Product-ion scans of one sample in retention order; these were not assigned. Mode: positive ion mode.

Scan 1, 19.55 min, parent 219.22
Ion m/z: 119.04 120.83 122.98 134.99 149.05 158.96 161.05 162.91 173.03 175.00 176.05 177.03 178.05 191.10 198.02 201.13 203.04 219.11
I: 2 3 6 3 3 8 10 5 6 6 3 16 3 10 3 32 100 6

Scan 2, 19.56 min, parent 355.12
Ion m/z: 105.00 123.10 215.04 233.05 253.05 266.89 284.96 293.71 295.07 314.12 337.16 339.13
I: 4 2 3 4 3 100 12 3 4 6 11 3

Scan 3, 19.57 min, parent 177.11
Ion m/z: 80.90 93.05 94.88 107.00 108.92 118.91 120.95 130.95 132.98 135.01 144.91 148.94 158.95 177.09
I: 3 3 9 14 2 13 35 6 6 51 5 42 100 5

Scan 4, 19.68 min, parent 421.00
Ion m/z: 127.15 153.13 165.01 192.90 217.14 222.86 235.04 239.08 247.40 249.12 251.16 263.02 277.17 291.07 293.25 295.21 304.55 308.11 318.89 321.18 322.87 333.24 343.39 347.21 359.12 360.29 361.24 363.15 375.38 379.08 380.15 385.36 393.27 398.13 402.62 403.32
I: 13 10 15 12 8 7 7 10 13 12 9 8 24 12 20 15 9 11 17 20 13 33 13 16 9 14 39 75 19 13 9 24 13 8 33 100

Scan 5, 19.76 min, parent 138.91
Ion m/z: 68.83 79.04 80.82 82.96 92.95 94.92 96.88 97.84 110.78 118.26 120.92 138.97
I: 4 2 5 2 10 14 50 18 23 2 100 25

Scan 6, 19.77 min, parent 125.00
Ion m/z: 68.90 78.78 80.94 82.87 96.89 106.99 107.75 125.02
I: 6 4 9 14 51 100 2 17

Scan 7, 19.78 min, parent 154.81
Ion m/z: 56.87 80.91 84.97 92.88 94.11 94.93 95.72 96.91 98.89 109.01 110.92 111.84 112.84 113.78 118.99 122.86 126.23 126.95 136.87 155.13
I: 3 2 3 3 2 20 3 9 4 41 16 5 24 100 6 4 2 6 86 5

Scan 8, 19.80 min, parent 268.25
Ion m/z: 80.83 82.94 84.71 94.93 96.91 109.00 109.92 110.84 112.94 122.95 134.90 136.94 151.12 160.11 164.99 191.13 191.89 193.13 207.95 209.25 209.88 211.07 222.16 224.07 224.92 226.90 232.06 233.72 239.03 240.27 250.03 251.06 252.04 252.99 262.72 268.29
I: 15 4 4 31 15 33 3 10 3 34 3 8 8 3 5 4 3 6 3 4 5 37 4 5 4 18 4 3 3 5 100 3 7 7 4 46

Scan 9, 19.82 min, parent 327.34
Ion m/z: 98.91 123.01 132.87 144.82 150.90 167.16 171.10 193.10 196.97 207.16 211.04 215.00 217.00 221.09 229.03 249.09 253.22 257.14 263.18 266.16 267.02 269.16 271.02 273.16 281.13 282.25 284.14 285.55 291.17 293.02 296.24 297.19 299.18 309.03 309.78 327.06
I: 11 10 12 4 5 4 4 5 4 7 7 5 4 6 9 4 20 6 5 25 15 8 5 4 10 26 5 7 13 4 6 6 9 100 7 10

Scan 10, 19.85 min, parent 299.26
Ion m/z: 98.98 108.95 116.96 122.96 142.89 185.11 188.95 190.17 199.16 200.11 201.02 215.11 217.08 219.19 221.13 225.12 228.15 235.05 238.20 239.21 240.46 241.13 243.06 243.91 253.02 254.11 256.03 257.85 263.15 265.06 268.26 271.06 279.15 281.15 282.31 294.15
I: 21 5 5 7 6 6 11 12 8 4 4 4 6 6 5 14 5 7 25 11 14 21 7 6 27 24 9 10 21 9 46 18 6 100 32 9

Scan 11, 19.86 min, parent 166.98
Ion m/z: 82.99 92.88 94.92 96.92 106.99 108.91 110.82 120.97 122.86 124.91 125.89 138.96 146.00 149.03 155.86 167.06
I: 3 6 8 5 29 18 15 39 38 29 21 34 3 100 2 3

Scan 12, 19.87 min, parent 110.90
Ion m/z: 66.87 68.91 82.92 90.22 92.83 99.27 110.83
I: 2 21 19 100 21 11 18

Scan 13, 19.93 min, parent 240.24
Ion m/z: 70.86 80.92 82.81 84.92 92.91 94.79 96.86 98.30 99.09 108.98 121.02 122.97 123.86 125.84 127.95 136.00 152.90 154.04 163.20 163.97 165.22 176.15 177.22 180.05 181.17 182.95 194.11 198.02 198.98 204.17 209.89 212.15 213.22 222.13 223.12 240.15
I: 3 22 15 9 5 66 7 2 2 100 4 18 2 3 2 4 3 5 4 2 18 7 2 5 10 83 8 6 12 5 3 24 8 34 10 74

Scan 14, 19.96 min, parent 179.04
Ion m/z: 94.92 106.86 108.98 118.94 120.89 122.91 133.04 135.05 136.87 137.82 151.00 160.99 179.13
I: 6 4 6 7 20 10 8 3 100 20 17 69 3

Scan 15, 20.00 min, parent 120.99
Ion m/z: 78.87 92.95 104.93 120.95
I: 8 100 30 54

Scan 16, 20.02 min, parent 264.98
Ion m/z: 92.88 108.95 122.88 126.83 133.03 137.13 138.88 148.97 151.05 155.00 160.91 162.93 166.84 169.05 176.91 187.10 188.98 189.95 191.14 192.86 201.05 203.46 204.94 206.17 207.11 208.07 209.07 210.91 219.05 221.13 222.93 223.96 229.00 237.02 246.30 247.16
I: 4 7 12 8 4 9 4 11 6 6 6 9 5 5 11 5 9 6 12 7 4 4 19 10 52 5 17 8 35 13 11 15 19 4 24 100

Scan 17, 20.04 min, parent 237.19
Ion m/z: 80.93 94.95 98.87 106.99 108.84 110.90 118.96 120.96 122.84 125.01 135.06 137.06 140.98 147.09 148.75 151.16 152.95 155.21 159.15 160.89 163.16 166.98 173.08 175.01 177.10 178.94 181.13 190.98 193.14 194.92 195.93 201.08 209.22 218.96 237.25
I: 2 3 4 4 3 3 2 3 11 3 6 7 2 3 6 2 2 3 4 5 9 3 2 5 19 23 4 63 26 10 27 10 7 100 3

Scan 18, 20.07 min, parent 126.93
Ion m/z: 56.87 80.85 82.98 84.82 98.96 108.97
I: 6 10 8 17 22 100

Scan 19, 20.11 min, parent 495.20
Ion m/z: 207.14 209.06 237.25 247.34 265.19 267.04 279.08 291.29 293.30 309.15 321.24 323.13 332.59 337.16 338.49 349.28 351.15 363.27 365.27 379.19 381.22 391.34 393.27 405.16 407.17 415.29 417.39 421.38 433.34 435.39 437.31 449.51 459.26 473.17 477.24 486.45
I: 7 21 15 7 15 18 9 7 11 19 11 10 9 16 8 11 11 17 22 10 7 13 8 23 24 12 20 8 15 34 11 17 12 14 100 7

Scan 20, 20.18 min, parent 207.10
Ion m/z: 94.92 106.94 108.95 110.86 119.03 121.00 122.99 132.96 135.01 136.81 146.99 148.88 151.01 161.05 162.87 164.90 165.86 170.92 178.92 186.13 189.09 192.04
I: 5 5 8 4 7 5 10 11 8 19 15 28 9 33 5 27 56 4 25 2 100 9

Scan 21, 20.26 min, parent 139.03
Ion m/z: 68.91 80.90 82.95 92.89 94.94 96.87 97.84 110.90 118.34 120.91 138.99
I: 5 8 4 11 20 46 19 21 3 100 17

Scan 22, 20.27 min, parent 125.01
Ion m/z: 68.89 78.93 80.79 82.87 96.84 106.88 124.96
I: 6 3 7 16 61 100 19

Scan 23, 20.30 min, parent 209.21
Ion m/z: 66.95 78.81 80.83 82.91 92.91 94.90 96.83 106.85 109.01 110.83 112.96 120.99 122.74 125.00 133.07 134.96 137.01 138.99 146.92 149.04 151.00 152.97 163.08 164.30 165.07 167.03 167.95 172.89 174.93 177.10 180.94 191.07 192.01 192.98 194.07 209.10
I: 2 3 3 11 3 7 6 7 10 9 6 11 9 18 7 35 12 6 5 34 40 51 41 4 10 34 28 15 3 9 20 97 5 100 16 36

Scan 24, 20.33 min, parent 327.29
Ion m/z: 95.08 119.08 120.88 132.98 136.86 153.15 154.88 177.15 180.92 200.32 209.06 212.97 215.12 229.15 232.90 235.18 239.01 251.16 253.11 254.88 263.28 265.11 266.24 267.05 269.23 271.11 281.14 282.25 283.97 285.10 286.04 291.04 296.26 298.68 309.18 327.15
I: 9 5 6 8 6 12 5 10 13 7 5 6 13 16 9 10 15 9 14 7 6 6 31 26 38 8 9 25 9 12 5 17 13 18 100 17

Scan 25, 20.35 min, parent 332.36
Ion m/z: 116.83 118.91 212.06 214.23 240.21 271.22 290.43 291.16 314.12 315.06
I: 6 84 100 30 3 3 2 3 3 2

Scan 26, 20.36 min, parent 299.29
Ion m/z: 94.91 98.85 99.82 108.75 121.00 158.48 167.08 175.10 183.06 185.04 185.96 189.33 190.18 193.15 197.22 200.13 201.04 210.99 221.12 227.01 238.03 239.23 240.93 253.15 254.12 256.08 256.98 257.92 263.14 265.18 268.20 270.17 271.17 277.31 281.10 282.20
I: 2 34 3 3 3 3 3 2 4 2 3 4 2 3 5 4 6 7 4 6 20 18 14 12 33 8 13 6 15 9 56 3 20 8 100 21

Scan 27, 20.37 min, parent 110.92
Ion m/z: 54.88 68.80 82.85 90.26 92.92 99.36 110.81
I: 3 19 14 100 13 17 12

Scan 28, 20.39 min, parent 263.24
Ion m/z: 108.97 111.05 121.06 122.90 135.02 137.09 139.16 149.07 150.93 153.03 158.91 161.04 162.80 165.03 171.07 175.00 180.96 186.69 189.10 189.98 193.10 195.04 203.04 205.00 206.22 207.19 217.05 219.18 221.20 221.89 224.79 227.13 232.20 235.14 245.04 263.22
I: 4 3 4 20 4 3 3 6 4 8 3 8 13 8 3 5 7 5 8 3 5 5 21 56 5 7 20 5 17 13 4 15 3 6 100 15

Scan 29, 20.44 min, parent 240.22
Ion m/z: 70.96 78.73 80.89 82.97 84.95 94.90 96.30 97.01 108.94 110.14 112.90 115.09 122.94 137.07 164.09 164.99 178.14 182.20 183.06 183.94 185.07 194.10 196.00 197.84 198.92 199.90 204.08 212.09 213.01 216.94 219.22 222.04 223.02 225.03 230.54 240.26
I: 3 4 29 19 14 78 5 4 100 4 5 4 16 5 6 9 3 13 97 4 3 4 4 9 26 3 6 11 3 3 5 61 6 9 4 69

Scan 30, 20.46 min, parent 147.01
Ion m/z: 104.97 105.73 118.97 128.99 146.89
I: 11 100 31 3 11

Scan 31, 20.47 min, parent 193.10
Ion m/z: 56.89 94.89 106.88 108.98 118.92 120.99 122.96 133.07 134.94 136.88 147.05 148.98 150.95 151.94 157.05 165.01 174.95
I: 3 3 4 16 4 4 12 8 13 100 12 4 40 6 3 13 54

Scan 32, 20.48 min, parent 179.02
Ion m/z: 94.94 106.98 108.92 119.02 120.93 122.82 132.90 134.99 136.95 137.85 150.94 161.05 179.13
I: 5 5 8 6 18 18 10 6 100 23 19 49 3

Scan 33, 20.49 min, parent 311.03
Ion m/z: 123.00 168.96 192.98 211.02 222.97 229.19 237.00 251.18 253.16 254.38 255.07 264.62 265.27 268.23 269.17 269.93 275.29 282.83 292.99
I: 5 2 2 2 5 2 49 11 4 6 36 2 6 5 3 2 8 4 100

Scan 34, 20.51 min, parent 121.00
Ion m/z: 76.91 78.90 92.98 104.86 121.01
I: 4 8 100 38 31

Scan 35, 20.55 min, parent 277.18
Ion m/z: 122.84 138.95 149.00 150.83 162.91 176.84 188.93 192.97 206.99 216.14 217.08 218.93 220.40 221.24 231.16 232.93 235.09 236.06 241.09 249.15 259.10
I: 6 2 3 3 3 2 2 2 4 3 7 9 3 3 10 3 100 11 10 5 39

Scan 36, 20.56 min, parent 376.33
Ion m/z: 209.06 210.07 218.04 219.04 275.21 292.37 293.16 302.14 358.24
I: 21 4 3 3 10 18 57 100 19

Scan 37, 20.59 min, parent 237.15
Ion m/z: 94.96 106.90 108.93 110.90 112.91 120.96 122.90 124.98 133.09 134.94 136.92 138.92 150.97 159.05 161.08 163.07 175.04 177.02 179.05 181.12 191.07 193.04 195.24 195.93 200.99 209.03 216.01 219.00
I: 2 4 9 3 5 7 8 4 3 3 3 2 5 4 6 4 8 34 12 3 9 2 9 12 15 17 20 100

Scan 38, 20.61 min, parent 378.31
Ion m/z: 209.04 210.06 211.03 212.11 220.18 221.06 275.34 276.14 277.23 293.18 294.25 295.18 302.34 303.18 304.16 360.24
I: 7 13 15 2 4 2 2 4 8 8 43 49 14 34 100 16

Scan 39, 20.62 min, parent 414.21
Ion m/z: 122.80 123.95 132.07 151.11 153.97 225.10 238.87 257.94 268.47 295.39 308.07 309.32 326.77 331.16 332.48 335.25 340.04 349.06 353.37 354.25 355.81 356.75 363.32 370.96 372.20 376.38 378.19 382.14 384.44 386.44 391.83 396.18 397.31 399.33 400.24 414.22
I: 4 3 4 3 4 8 3 5 5 3 3 4 3 68 3 3 8 11 19 7 8 7 3 9 8 2 6 3 5 2 9 40 3 19 3 100

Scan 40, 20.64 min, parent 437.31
Ion m/z: 337.11 338.10 352.02 353.13 354.13 355.13 364.14 374.28 375.30 379.12 380.12 381.14 393.14 394.13 422.20 423.26 437.31
I: 5 3 2 100 18 5 6 9 3 2 35 5 6 3 24 5 41

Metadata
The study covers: Echinacea purpurea, Withania somnifera, Actaea racemosa
Instrument: LTQ XL
Material: aerial parts
Dataset: Analysis of botanicals and botanical supplements by LC-MS/MS-based molecular networking: approaches for annotating plant metabolites and authentication
Repository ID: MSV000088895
